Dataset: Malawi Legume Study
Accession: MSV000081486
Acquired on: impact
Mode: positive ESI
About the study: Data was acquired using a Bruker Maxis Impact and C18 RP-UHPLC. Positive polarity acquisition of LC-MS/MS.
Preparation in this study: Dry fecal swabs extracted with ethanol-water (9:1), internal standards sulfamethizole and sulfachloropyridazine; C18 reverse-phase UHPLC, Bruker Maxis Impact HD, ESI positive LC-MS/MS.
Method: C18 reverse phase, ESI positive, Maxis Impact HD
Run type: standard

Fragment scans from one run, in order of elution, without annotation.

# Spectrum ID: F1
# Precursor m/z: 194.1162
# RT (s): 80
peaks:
135.039; 14 | 139.035; 6 | 148.078; 10 | 161.025; 9 | 164.980; 7 | 169.956; 8 | 170.958; 6 | 171.955; 7 |
194.116; 100

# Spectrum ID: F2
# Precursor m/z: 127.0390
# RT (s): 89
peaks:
81.068; 6 | 84.959; 75 | 98.063; 7 | 102.970; 15 | 109.027; 19 | 109.045; 5 | 112.034; 6 | 115.026; 7 |
116.041; 7 | 120.983; 5 | 127.039; 100

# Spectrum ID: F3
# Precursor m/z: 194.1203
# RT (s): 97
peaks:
107.050; 6 | 133.087; 6 | 135.045; 23 | 160.998; 7 | 169.972; 8 | 170.968; 10 | 178.998; 7 | 182.927; 7 |
188.965; 8 | 194.117; 100

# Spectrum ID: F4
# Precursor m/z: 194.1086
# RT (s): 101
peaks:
131.945; 19 | 135.042; 100 | 140.023; 23 | 154.040; 24 | 162.976; 29 | 167.028; 26 | 169.947; 13 | 170.980; 34 |
174.034; 22 | 179.109; 30 | 188.073; 21

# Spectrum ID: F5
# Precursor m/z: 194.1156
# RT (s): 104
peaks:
84.963; 4 | 118.923; 6 | 129.020; 5 | 135.043; 57 | 135.942; 6 | 143.979; 7 | 149.008; 8 | 161.030; 12 |
162.062; 7 | 163.002; 4 | 164.981; 5 | 169.955; 6 | 194.115; 100

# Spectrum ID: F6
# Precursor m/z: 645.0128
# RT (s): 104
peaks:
252.998; 30 | 282.939; 33 | 299.805; 28 | 337.101; 31 | 344.877; 28 | 350.903; 34 | 386.864; 30 | 387.970; 46 |
394.942; 30 | 396.367; 38 | 410.042; 44 | 427.367; 52 | 427.880; 31 | 435.993; 26 | 437.839; 26 | 442.436; 36 |
445.944; 43 | 449.874; 33 | 456.351; 51 | 502.016; 28 | 504.870; 31 | 552.358; 56 | 553.637; 30 | 558.252; 48 |
558.549; 54 | 564.877; 41 | 567.019; 31 | 645.018; 100

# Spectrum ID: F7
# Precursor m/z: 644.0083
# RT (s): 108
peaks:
218.876; 10 | 242.853; 8 | 248.987; 10 | 308.894; 6 | 339.112; 7 | 345.019; 8 | 390.754; 7 | 399.345; 12 |
402.192; 9 | 416.321; 9 | 445.989; 6 | 447.006; 7 | 451.107; 12 | 467.867; 13 | 472.096; 11 | 484.498; 10 |
492.375; 10 | 506.738; 6 | 525.679; 7 | 537.547; 9 | 551.540; 10 | 555.471; 8 | 561.586; 7 | 565.290; 10 |
576.792; 11 | 591.876; 7 | 613.084; 7 | 644.013; 100

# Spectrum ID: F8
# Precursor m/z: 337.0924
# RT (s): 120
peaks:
118.929; 75 | 202.036; 72 | 206.030; 59 | 213.179; 62 | 218.865; 62 | 234.949; 84 | 253.936; 50 | 256.993; 94 |
257.027; 69 | 258.890; 53 | 296.855; 62 | 304.941; 100 | 313.019; 78 | 315.187; 72 | 316.817; 66 | 331.223; 59

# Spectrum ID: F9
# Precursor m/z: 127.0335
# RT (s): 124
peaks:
84.959; 100 | 85.962; 21 | 102.969; 30 | 108.040; 12 | 109.027; 12

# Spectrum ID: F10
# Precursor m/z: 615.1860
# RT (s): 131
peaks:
279.087; 4 | 301.073; 19 | 337.050; 5 | 337.104; 100 | 338.106; 17 | 339.111; 10

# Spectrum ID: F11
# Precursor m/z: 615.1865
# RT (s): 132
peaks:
217.155; 4 | 295.198; 4 | 301.074; 19 | 325.006; 6 | 337.102; 100 | 338.113; 25 | 391.019; 4 | 437.366; 4 |
441.512; 5 | 473.018; 5 | 531.723; 4 | 545.745; 4 | 553.445; 4 | 571.999; 5

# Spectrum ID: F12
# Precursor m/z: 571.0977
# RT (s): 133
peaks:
293.014; 18 | 301.073; 100 | 302.077; 19 | 303.061; 6

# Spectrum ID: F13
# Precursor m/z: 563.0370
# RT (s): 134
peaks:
187.898; 5 | 264.026; 5 | 271.024; 10 | 272.019; 4 | 293.013; 100 | 294.016; 11 | 295.011; 11 | 295.143; 4 |
300.989; 7 | 311.021; 10 | 312.010; 6 | 344.998; 11 | 345.128; 5 | 362.029; 5 | 376.410; 5 | 408.023; 5 |
424.420; 5 | 474.984; 6 | 475.986; 4 | 476.919; 5 | 482.155; 5 | 521.918; 5 | 523.829; 6 | 526.038; 6 |
531.096; 5 | 559.797; 5

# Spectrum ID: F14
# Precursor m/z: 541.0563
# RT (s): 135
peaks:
92.047; 6 | 154.989; 5 | 156.010; 37 | 157.012; 4 | 158.013; 7 | 202.023; 4 | 271.032; 100 | 271.983; 4 |
272.033; 14 | 273.037; 8 | 276.922; 4 | 277.895; 4 | 290.997; 4 | 315.913; 4 | 337.096; 5 | 380.954; 4 |
381.995; 4 | 390.750; 5 | 394.255; 7 | 394.418; 6 | 452.384; 5 | 466.021; 8 | 471.105; 4 | 491.449; 6 |
530.918; 5

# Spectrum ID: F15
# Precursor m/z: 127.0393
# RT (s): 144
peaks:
81.036; 6 | 82.062; 8 | 84.043; 4 | 84.960; 88 | 88.018; 10 | 98.061; 4 | 108.907; 6 | 120.982; 8 |
127.039; 100

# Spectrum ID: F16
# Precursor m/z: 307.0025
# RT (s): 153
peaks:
124.991; 4 | 140.997; 4 | 160.991; 5 | 161.012; 5 | 191.032; 6 | 204.951; 5 | 213.943; 5 | 217.021; 7 |
219.954; 5 | 231.984; 4 | 238.024; 5 | 242.009; 4 | 245.200; 3 | 267.023; 6 | 282.921; 5 | 284.005; 7 |
284.039; 7 | 287.014; 4 | 290.015; 4 | 304.998; 6 | 305.144; 3 | 307.006; 100

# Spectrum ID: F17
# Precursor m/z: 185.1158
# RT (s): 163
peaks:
84.960; 8 | 97.967; 6 | 97.989; 5 | 116.004; 9 | 121.094; 6 | 126.951; 8 | 134.013; 7 | 143.961; 8 |
143.996; 7 | 149.009; 8 | 158.011; 5 | 159.002; 5 | 160.973; 6 | 161.968; 8 | 162.006; 7 | 163.006; 5 |
173.103; 9 | 174.031; 9 | 174.980; 6 | 177.018; 7 | 179.949; 7 | 179.999; 7 | 181.012; 17 | 181.062; 7 |
181.932; 7 | 185.113; 100

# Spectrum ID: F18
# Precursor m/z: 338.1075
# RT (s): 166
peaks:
84.961; 9 | 128.060; 10 | 163.013; 11 | 174.983; 8 | 185.094; 11 | 200.996; 8 | 219.016; 9 | 219.047; 12 |
236.929; 13 | 244.071; 11 | 256.904; 10 | 261.064; 11 | 281.101; 8 | 283.105; 11 | 286.897; 8 | 289.095; 10 |
294.978; 8 | 316.895; 27 | 317.875; 9 | 325.037; 17 | 331.221; 7 | 338.107; 100

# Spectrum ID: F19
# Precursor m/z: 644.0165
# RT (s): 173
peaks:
268.939; 55 | 310.785; 60 | 332.221; 70 | 344.856; 57 | 371.082; 57 | 398.246; 65 | 414.851; 65 | 459.538; 85 |
460.387; 97 | 464.834; 70 | 467.559; 62 | 487.188; 65 | 494.943; 100 | 497.745; 75 | 517.861; 60 | 517.909; 72 |
527.920; 60 | 529.085; 60 | 532.701; 70 | 538.914; 60 | 556.062; 72 | 565.664; 75 | 579.601; 90 | 592.958; 65 |
594.940; 62 | 595.032; 57 | 615.983; 62 | 640.992; 62

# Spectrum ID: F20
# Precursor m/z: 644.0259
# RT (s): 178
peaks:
85.064; 59 | 98.104; 64 | 293.857; 59 | 313.217; 51 | 315.898; 69 | 317.379; 77 | 330.883; 100 | 331.857; 59 |
368.906; 64 | 369.082; 56 | 370.970; 56 | 372.964; 56 | 393.105; 51 | 442.926; 54 | 460.245; 100 | 469.912; 64 |
498.896; 64 | 505.809; 62 | 514.273; 95 | 539.109; 67 | 542.975; 72 | 547.759; 64 | 552.265; 74 | 554.066; 64 |
557.024; 69 | 578.907; 56 | 586.910; 59 | 617.113; 54

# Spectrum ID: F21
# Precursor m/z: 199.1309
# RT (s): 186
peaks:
115.938; 5 | 125.007; 6 | 128.070; 7 | 135.020; 7 | 135.923; 7 | 135.945; 7 | 139.003; 8 | 146.958; 7 |
148.030; 9 | 150.991; 7 | 151.975; 5 | 156.046; 5 | 158.042; 6 | 158.965; 13 | 160.909; 8 | 163.109; 6 |
164.990; 7 | 168.077; 10 | 170.965; 5 | 174.973; 10 | 175.061; 7 | 176.983; 9 | 188.917; 5 | 190.041; 8 |
192.982; 12 | 199.130; 100

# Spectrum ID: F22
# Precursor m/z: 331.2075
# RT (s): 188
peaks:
115.070; 6 | 116.002; 7 | 140.057; 8 | 149.058; 12 | 150.060; 4 | 156.979; 6 | 159.005; 5 | 161.002; 4 |
212.959; 5 | 217.048; 5 | 219.035; 4 | 229.151; 5 | 237.025; 5 | 254.984; 7 | 256.947; 5 | 257.991; 5 |
266.937; 5 | 286.956; 6 | 288.986; 4 | 291.088; 7 | 303.963; 6 | 305.912; 5 | 308.219; 6 | 313.275; 6 |
316.078; 5 | 320.954; 4 | 329.200; 15 | 331.210; 100

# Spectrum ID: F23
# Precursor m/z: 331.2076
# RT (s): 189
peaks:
140.070; 4 | 149.060; 10 | 150.047; 4 | 170.948; 4 | 174.975; 4 | 208.881; 3 | 224.966; 6 | 232.990; 4 |
233.077; 3 | 247.023; 4 | 250.939; 4 | 271.939; 4 | 286.975; 3 | 288.964; 4 | 291.068; 4 | 293.117; 3 |
304.177; 4 | 306.937; 3 | 313.288; 6 | 318.056; 7 | 329.191; 12 | 329.250; 4 | 331.208; 100

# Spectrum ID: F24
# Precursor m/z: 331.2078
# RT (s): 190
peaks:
94.074; 3 | 125.132; 3 | 136.932; 2 | 146.990; 3 | 149.059; 18 | 159.011; 5 | 187.982; 3 | 189.014; 4 |
201.007; 3 | 220.867; 3 | 239.087; 3 | 239.736; 3 | 240.195; 3 | 242.908; 3 | 247.072; 3 | 255.157; 3 |
258.961; 2 | 259.087; 2 | 272.951; 3 | 283.057; 4 | 307.880; 3 | 308.001; 3 | 311.301; 4 | 329.191; 13 |
331.211; 100

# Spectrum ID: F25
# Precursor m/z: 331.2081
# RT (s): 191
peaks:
105.038; 5 | 123.081; 4 | 136.968; 5 | 143.998; 6 | 147.065; 4 | 149.060; 16 | 168.048; 4 | 195.074; 6 |
203.030; 5 | 213.044; 4 | 246.078; 5 | 248.200; 4 | 263.077; 5 | 266.913; 5 | 282.067; 4 | 284.173; 5 |
288.917; 5 | 289.062; 5 | 301.110; 5 | 302.910; 4 | 309.060; 4 | 310.981; 6 | 311.072; 5 | 315.130; 4 |
325.928; 5 | 329.136; 7 | 329.200; 20 | 331.209; 100

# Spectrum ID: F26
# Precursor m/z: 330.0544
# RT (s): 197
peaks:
149.056; 74 | 170.064; 85 | 172.028; 65 | 175.044; 76 | 176.932; 94 | 182.884; 85 | 202.030; 79 | 210.160; 65 |
218.041; 68 | 223.053; 76 | 238.067; 65 | 242.048; 65 | 247.228; 71 | 248.048; 91 | 249.047; 53 | 259.049; 71 |
261.006; 56 | 274.050; 71 | 278.941; 74 | 282.741; 53 | 287.028; 100 | 301.030; 62 | 322.011; 56 | 323.000; 62 |
324.083; 91 | 330.059; 71

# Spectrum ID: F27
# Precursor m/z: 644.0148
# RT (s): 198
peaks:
158.961; 8 | 230.077; 11 | 243.065; 10 | 292.051; 8 | 295.087; 7 | 332.963; 9 | 333.069; 49 | 337.090; 12 |
337.198; 8 | 347.339; 8 | 351.670; 10 | 379.117; 8 | 398.198; 14 | 468.137; 7 | 488.487; 8 | 495.348; 9 |
504.573; 9 | 517.988; 10 | 521.120; 12 | 534.918; 8 | 535.999; 8 | 539.423; 9 | 545.940; 8 | 583.464; 10 |
622.028; 9 | 633.222; 8 | 640.991; 11 | 644.016; 100

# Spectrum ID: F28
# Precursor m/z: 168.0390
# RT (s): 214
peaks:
84.959; 100 | 88.022; 6 | 102.966; 16 | 107.045; 6 | 121.999; 8 | 125.982; 12 | 126.970; 13 | 133.099; 8 |
141.162; 5 | 143.996; 28 | 150.934; 8 | 152.989; 12 | 162.003; 12 | 168.040; 13

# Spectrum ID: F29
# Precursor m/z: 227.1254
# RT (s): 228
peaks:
78.020; 9 | 83.048; 11 | 105.034; 7 | 105.044; 7 | 132.929; 9 | 135.966; 7 | 151.010; 5 | 159.007; 7 |
163.112; 16 | 164.939; 7 | 173.993; 9 | 188.043; 16 | 191.046; 15 | 197.011; 6 | 203.952; 10 | 205.008; 7 |
207.984; 10 | 209.157; 8 | 215.017; 6 | 216.996; 5 | 227.126; 100

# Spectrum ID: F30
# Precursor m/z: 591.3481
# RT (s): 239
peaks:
115.056; 6 | 129.103; 6 | 180.028; 6 | 184.999; 6 | 191.088; 11 | 230.128; 7 | 233.120; 6 | 267.168; 7 |
278.191; 100 | 279.193; 31 | 287.943; 6 | 299.162; 5 | 308.860; 10 | 332.815; 6 | 343.162; 6 | 343.190; 6 |
345.421; 8 | 406.965; 5 | 427.087; 6 | 428.002; 5 | 429.463; 7 | 431.827; 6 | 435.053; 6 | 447.227; 6 |
472.769; 6 | 549.400; 6 | 554.116; 6 | 569.054; 6

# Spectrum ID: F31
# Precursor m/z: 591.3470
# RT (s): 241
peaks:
125.063; 4 | 192.077; 4 | 197.027; 5 | 226.959; 8 | 233.131; 12 | 257.221; 4 | 270.046; 4 | 278.192; 100 |
279.193; 24 | 280.184; 6 | 345.100; 6 | 403.064; 7 | 454.517; 5 | 456.323; 10 | 462.508; 5 | 513.046; 4 |
584.219; 6 | 589.302; 4

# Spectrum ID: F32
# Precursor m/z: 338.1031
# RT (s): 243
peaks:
133.066; 65 | 162.074; 84 | 176.891; 81 | 176.936; 57 | 185.067; 49 | 204.062; 89 | 208.022; 73 | 214.986; 51 |
223.100; 59 | 237.122; 43 | 239.977; 59 | 243.127; 89 | 252.954; 65 | 260.047; 62 | 263.992; 89 | 266.964; 51 |
277.020; 73 | 278.937; 68 | 279.215; 89 | 291.912; 92 | 296.209; 49 | 310.075; 70 | 317.016; 57 | 329.174; 73 |
334.120; 100 | 335.803; 43

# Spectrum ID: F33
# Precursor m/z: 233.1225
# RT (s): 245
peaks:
91.042; 28 | 91.056; 32 | 155.084; 58 | 165.077; 36 | 173.904; 32 | 177.087; 54 | 184.919; 31 | 190.069; 42 |
191.081; 46 | 193.989; 22 | 202.084; 85 | 203.061; 46 | 203.085; 89 | 204.089; 44 | 205.099; 100 | 207.028; 36 |
210.950; 28 | 212.989; 33 | 217.162; 31 | 218.003; 26 | 219.120; 39 | 223.999; 31 | 231.105; 62

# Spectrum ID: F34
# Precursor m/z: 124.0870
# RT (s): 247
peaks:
116.971; 6 | 124.087; 100

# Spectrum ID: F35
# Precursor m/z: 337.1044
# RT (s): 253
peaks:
80.948; 5 | 120.899; 9 | 162.927; 5 | 175.029; 8 | 180.136; 13 | 200.954; 7 | 217.005; 5 | 220.024; 4 |
221.029; 8 | 237.878; 5 | 240.057; 5 | 255.040; 6 | 261.098; 6 | 262.809; 6 | 281.068; 4 | 288.920; 11 |
295.205; 5 | 297.098; 4 | 300.087; 4 | 308.072; 4 | 315.667; 4 | 315.925; 6 | 319.878; 6 | 323.868; 5 |
324.050; 5 | 331.150; 4 | 333.223; 7 | 337.103; 100

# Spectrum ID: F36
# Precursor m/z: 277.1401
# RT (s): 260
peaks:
74.932; 25 | 91.054; 53 | 117.068; 37 | 124.088; 18 | 134.921; 18 | 183.138; 23 | 183.867; 17 | 186.930; 19 |
191.088; 55 | 192.087; 39 | 198.959; 17 | 204.090; 12 | 206.975; 14 | 214.924; 22 | 218.930; 14 | 229.994; 13 |
231.125; 19 | 233.088; 13 | 233.136; 100 | 242.914; 16 | 252.963; 12 | 253.022; 17 | 254.990; 14 | 271.023; 17

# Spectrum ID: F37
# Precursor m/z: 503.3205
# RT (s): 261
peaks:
194.992; 7 | 196.969; 7 | 212.204; 8 | 219.018; 9 | 240.905; 7 | 250.955; 8 | 286.037; 7 | 295.028; 9 |
300.915; 10 | 300.976; 9 | 303.987; 8 | 339.061; 7 | 347.916; 9 | 348.931; 10 | 388.066; 8 | 417.024; 7 |
429.195; 9 | 441.012; 7 | 445.937; 11 | 448.924; 8 | 464.217; 7 | 469.192; 7 | 473.941; 10 | 488.994; 9 |
493.845; 8 | 500.756; 8 | 500.919; 8 | 503.319; 100

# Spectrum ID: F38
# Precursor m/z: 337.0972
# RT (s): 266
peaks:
109.045; 54 | 122.024; 83 | 123.115; 59 | 154.928; 41 | 204.933; 52 | 214.100; 48 | 225.947; 50 | 240.029; 48 |
240.181; 57 | 259.209; 50 | 269.922; 41 | 270.925; 41 | 271.053; 78 | 277.136; 70 | 288.839; 54 | 289.058; 48 |
291.970; 70 | 297.103; 85 | 300.971; 74 | 307.232; 59 | 312.931; 50 | 322.041; 54 | 331.219; 100 | 332.127; 52 |
335.147; 35

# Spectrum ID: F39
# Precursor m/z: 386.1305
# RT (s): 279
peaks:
92.049; 5 | 106.070; 8 | 125.059; 8 | 155.926; 6 | 170.799; 7 | 171.996; 5 | 177.022; 9 | 186.092; 6 |
214.869; 5 | 226.216; 5 | 229.109; 11 | 230.136; 5 | 231.123; 10 | 232.092; 7 | 232.930; 6 | 303.194; 7 |
306.865; 6 | 311.151; 6 | 339.200; 7 | 356.180; 5 | 357.029; 6 | 357.111; 5 | 363.243; 6 | 366.191; 5 |
368.740; 8 | 374.681; 8 | 381.036; 5 | 386.125; 100

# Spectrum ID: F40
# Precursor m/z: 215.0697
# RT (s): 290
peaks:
98.105; 14 | 103.010; 8 | 110.976; 7 | 135.922; 9 | 153.003; 7 | 155.066; 9 | 170.024; 8 | 175.108; 8 |
184.111; 24 | 190.963; 9 | 199.057; 8 | 204.060; 8 | 209.146; 8 | 213.074; 10 | 215.071; 100

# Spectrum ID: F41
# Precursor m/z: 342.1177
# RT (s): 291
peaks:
184.111; 15 | 185.114; 4 | 212.107; 11 | 268.095; 74 | 269.101; 9 | 286.076; 5 | 286.111; 3 | 298.076; 9 |
314.088; 14 | 316.049; 4 | 316.085; 17 | 319.103; 3 | 328.101; 21 | 329.107; 4 | 333.113; 25 | 334.096; 18 |
342.118; 100

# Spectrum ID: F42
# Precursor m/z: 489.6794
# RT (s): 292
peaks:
184.112; 8 | 212.107; 8 | 268.097; 50 | 269.100; 10 | 280.064; 4 | 286.108; 3 | 298.076; 10 | 314.087; 9 |
316.086; 18 | 317.089; 3 | 319.097; 6 | 328.102; 21 | 333.113; 20 | 334.097; 20 | 335.101; 3 | 342.118; 56 |
343.121; 7 | 388.107; 6 | 489.680; 100

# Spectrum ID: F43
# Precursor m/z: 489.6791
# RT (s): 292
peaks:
184.111; 7 | 212.107; 7 | 268.097; 46 | 269.100; 8 | 280.066; 3 | 286.107; 3 | 298.074; 10 | 314.088; 8 |
316.086; 15 | 317.088; 3 | 319.098; 5 | 328.102; 24 | 329.107; 3 | 333.114; 18 | 334.097; 20 | 335.102; 3 |
342.118; 53 | 343.121; 5 | 388.108; 5 | 489.680; 100

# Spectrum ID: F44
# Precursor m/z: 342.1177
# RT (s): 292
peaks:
154.022; 4 | 184.113; 24 | 185.114; 8 | 212.109; 15 | 213.113; 4 | 240.090; 4 | 256.057; 4 | 266.080; 4 |
268.062; 4 | 268.097; 90 | 269.097; 19 | 270.104; 6 | 280.065; 6 | 286.111; 11 | 298.071; 19 | 301.099; 6 |
305.079; 8 | 314.085; 15 | 316.086; 24 | 319.098; 13 | 328.104; 25 | 332.057; 5 | 333.111; 29 | 333.384; 4 |
334.098; 32 | 335.099; 4 | 337.394; 4 | 342.116; 100

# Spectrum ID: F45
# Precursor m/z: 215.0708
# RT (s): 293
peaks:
103.004; 6 | 126.035; 3 | 146.015; 3 | 155.048; 3 | 157.007; 3 | 158.926; 7 | 159.956; 5 | 172.954; 3 |
181.091; 3 | 184.109; 31 | 185.109; 8 | 186.116; 3 | 190.046; 8 | 195.062; 8 | 200.051; 6 | 203.777; 4 |
204.064; 23 | 210.063; 3 | 212.105; 19 | 213.066; 5 | 215.073; 100

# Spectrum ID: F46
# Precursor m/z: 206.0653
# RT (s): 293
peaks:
84.960; 31 | 125.966; 17 | 148.059; 25 | 150.894; 17 | 161.035; 28 | 167.093; 23 | 171.986; 19 | 176.049; 13 |
184.083; 14 | 184.107; 16 | 185.117; 22 | 189.010; 15 | 191.054; 18 | 195.054; 14 | 196.077; 13 | 204.060; 100

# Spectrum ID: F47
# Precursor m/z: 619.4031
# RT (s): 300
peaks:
228.906; 13 | 243.937; 17 | 245.937; 14 | 246.919; 14 | 247.932; 25 | 254.926; 20 | 265.945; 11 | 267.938; 13 |
270.982; 10 | 272.940; 13 | 274.931; 15 | 285.950; 10 | 287.944; 26 | 289.944; 31 | 290.926; 26 | 309.951; 31 |
311.952; 17 | 331.953; 27 | 351.960; 13 | 353.964; 26 | 373.960; 16 | 393.969; 29 | 455.988; 27 | 476.002; 17 |
477.989; 22 | 540.005; 100 | 558.019; 29 | 619.408; 64

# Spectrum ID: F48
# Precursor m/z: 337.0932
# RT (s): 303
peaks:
95.083; 54 | 99.986; 51 | 123.005; 64 | 134.995; 46 | 183.002; 59 | 199.155; 92 | 202.017; 51 | 202.959; 44 |
222.953; 44 | 225.987; 72 | 241.009; 51 | 241.875; 74 | 247.032; 100 | 257.075; 46 | 275.154; 62 | 278.887; 72 |
278.981; 54 | 281.724; 59 | 291.952; 54 | 308.086; 72 | 309.056; 49 | 310.910; 77 | 316.008; 69 | 320.909; 49 |
321.228; 82 | 331.206; 90 | 335.216; 46

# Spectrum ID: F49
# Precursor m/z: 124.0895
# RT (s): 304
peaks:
83.062; 4 | 84.962; 14 | 94.026; 6 | 102.968; 8 | 117.957; 6 | 124.086; 100

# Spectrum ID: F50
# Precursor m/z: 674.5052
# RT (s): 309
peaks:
117.089; 47 | 135.083; 43 | 183.999; 25 | 215.138; 23 | 220.894; 29 | 233.174; 44 | 315.204; 23 | 324.913; 24 |
364.848; 30 | 388.160; 49 | 402.485; 34 | 442.717; 25 | 513.011; 28 | 527.544; 40 | 542.044; 24 | 542.143; 25 |
549.975; 23 | 577.681; 26 | 593.860; 31 | 609.354; 34 | 614.991; 27 | 615.652; 25 | 621.416; 24 | 626.196; 27 |
640.182; 24 | 657.476; 25 | 669.009; 25 | 674.512; 100

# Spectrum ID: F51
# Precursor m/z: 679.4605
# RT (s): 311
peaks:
102.068; 5 | 121.101; 4 | 125.129; 5 | 163.000; 5 | 187.069; 4 | 189.013; 6 | 236.009; 4 | 249.066; 4 |
255.865; 4 | 257.925; 4 | 271.079; 4 | 309.898; 4 | 339.203; 4 | 354.054; 4 | 358.804; 4 | 426.222; 4 |
495.037; 7 | 554.523; 5 | 584.516; 5 | 589.020; 4 | 592.039; 5 | 597.104; 6 | 608.983; 5 | 618.184; 4 |
625.404; 5 | 630.890; 4 | 677.448; 4 | 679.468; 100
